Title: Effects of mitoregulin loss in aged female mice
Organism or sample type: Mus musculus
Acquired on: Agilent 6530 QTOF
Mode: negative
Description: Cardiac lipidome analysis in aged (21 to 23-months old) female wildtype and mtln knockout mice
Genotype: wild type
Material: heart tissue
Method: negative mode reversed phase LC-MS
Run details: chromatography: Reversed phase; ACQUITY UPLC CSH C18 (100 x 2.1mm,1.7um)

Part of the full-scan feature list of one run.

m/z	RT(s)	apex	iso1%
904.6	460	2.6e3	56
1612.2	461	6.0e3	104
752.5	461	4.3e3	44
1582.1	461	1.4e3	92
778.6	461	1.7e5	38
748.5	462	1.2e5	39
1512.1	462	8.1e2	94
1482.1	462	6.3e2	97
814.6	463	7.1e2	59
1638.2	464	3.0e3	100
1538.1	464	1.5e3	90
1508.1	464	8.6e2	93
866.6	465	6.0e2	55
774.5	466	3.2e4	-
804.6	466	4.6e5	45
801.6	466	1.0e4	47
1564.1	466	5.7e3	101
698.5	467	1.6e4	39
818.6	467	1.8e3	49
872.6	467	7.6e2	46
751.5	468	2.6e3	-
728.5	468	8.8e2	48
760.5	469	2.6e4	41
1614.2	469	4.1e3	99
854.6	471	4.5e5	49
1664.2	471	4.7e3	99
1550.1	471	2.2e3	99
625.4	471	8.3e2	58
1641.2	471	6.7e2	59
443.2	471	2.7e3	38
1690.2	471	8.8e2	80
1600.1	473	2.1e4	102
880.6	474	4.5e4	46
1626.1	474	4.0e3	100
790.5	475	1.5e6	53
1582.1	475	9.0e4	103
582.5	475	5.5e3	37
1624.1	475	6.4e2	112
725.5	476	1.1e3	-
816.6	476	6.1e3	50
1608.1	476	6.8e2	103
859.5	477	5.9e2	-
775.5	478	1.2e4	48
1576.1	479	5.8e3	100
690.5	479	1.0e3	51
862.6	479	1.0e4	47
748.5	479	8.0e3	50
936.6	479	5.6e2	75
830.6	480	2.8e5	46
1616.2	481	2.0e3	100
898.6	481	6.2e2	54
716.5	482	1.1e4	41
608.5	483	5.6e3	40
892.6	483	2.1e4	49
585.3	483	1.4e3	46
1552.1	485	1.6e3	83
736.5	485	1.5e3	48
801.6	485	1.3e3	-
1558.1	485	1.2e3	97
789.6	486	5.3e3	-
762.5	486	3.5e3	43
766.5	487	6.6e5	46
1534.1	487	1.4e4	95
691.3	488	7.1e3	54
1560.1	488	2.0e3	86
834.5	488	1.3e3	51
792.6	488	4.4e4	39
864.6	488	3.1e3	52
906.6	490	2.1e3	62
1602.1	490	7.4e2	94
581.5	491	9.0e4	32
880.6	491	3.8e4	44
788.6	491	9.3e3	-
818.6	492	4.0e3	51
649.5	492	2.3e3	40
1303.1	492	1.9e3	79
598.5	493	2.5e4	31
571.5	493	7.7e3	32
573.5	493	2.8e3	33
689.5	493	8.5e2	-
663.4	493	1.2e5	29
856.6	493	1.5e4	45
126.9	493	6.7e3	-
816.6	493	1.1e3	-
1279.1	493	9.5e2	92
1311.1	494	4.3e3	89
764.6	494	2.7e3	45
1542.1	494	7.6e2	99
838.6	495	1.4e3	56
1610.1	495	9.5e2	80
1586.1	495	6.2e2	91
742.5	496	5.7e4	39
1518.1	496	2.6e3	104
815.6	496	2.2e3	-
1550.1	496	1.8e4	102
842.5	496	1.4e3	48
902.5	496	9.5e2	58
1235.8	496	8.0e2	69
774.5	497	7.7e5	49
750.5	497	6.1e3	46
